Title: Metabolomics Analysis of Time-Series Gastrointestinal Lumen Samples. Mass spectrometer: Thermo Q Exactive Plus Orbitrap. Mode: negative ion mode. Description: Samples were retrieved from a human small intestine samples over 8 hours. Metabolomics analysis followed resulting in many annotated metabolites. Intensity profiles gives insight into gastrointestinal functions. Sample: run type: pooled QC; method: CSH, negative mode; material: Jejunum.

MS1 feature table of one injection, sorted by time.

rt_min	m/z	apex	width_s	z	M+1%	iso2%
7.65	683.5377	2.1e5	4	-	-	-
7.65	684.5407	1.8e5	4	-	-	-
7.65	212.1336	1.0e6	4	-	-	-
7.65	708.5851	2.4e5	3	-	-	-
7.65	305.0586	1.7e5	8	-	-	-
7.66	220.0192	1.4e5	3	-	-	-
7.67	212.1270	7.4e5	2	-	-	-
7.67	707.5825	3.8e5	4	-	-	-
7.68	139.0055	3.6e5	11	-	-	-
7.70	212.0134	5.0e5	3	-	-	-
7.70	420.3222	1.1e5	1	-	-	-
7.70	706.6345	2.4e5	5	1	48	-
7.70	684.5904	2.1e5	4	1	28	-
7.70	156.9960	1.1e5	6	-	-	-
7.71	366.9926	1.7e5	6	-	-	-
7.71	213.1347	1.4e5	8	-	-	-
7.72	682.5910	4.1e5	5	-	-	-
7.72	656.5744	8.7e5	5	1	42	32
7.72	680.6186	4.0e5	5	1	45	-
7.72	683.5942	3.7e5	5	-	-	-
7.72	708.6001	1.7e5	1	1	62	-
7.72	666.6034	1.6e5	3	-	-	-
7.72	345.0147	1.6e5	8	-	-	-
7.75	212.9266	2.9e5	5	-	-	-
7.75	394.2618	1.7e5	4	-	-	-
7.75	707.5971	1.9e5	6	-	-	-
7.76	718.6110	2.2e5	4	1	53	-
7.76	549.5605	1.2e5	5	-	-	-
7.77	212.1275	1.1e6	3	-	-	-
7.77	344.9294	1.6e5	5	-	-	-
7.77	196.0239	1.3e5	5	-	-	-
7.77	336.9634	1.6e5	14	-	-	-
7.77	404.8960	1.5e5	2	-	-	-
7.78	212.0584	6.4e5	134	-	-	-
7.78	142.0194	6.0e5	2	-	-	-
7.78	211.2265	2.3e5	7	-	-	-
7.78	212.0484	1.4e5	3	-	-	-
7.78	500.9152	1.2e5	4	-	-	-
7.78	450.3140	1.1e5	2	-	-	-
7.79	578.4157	1.4e5	5	-	-	-
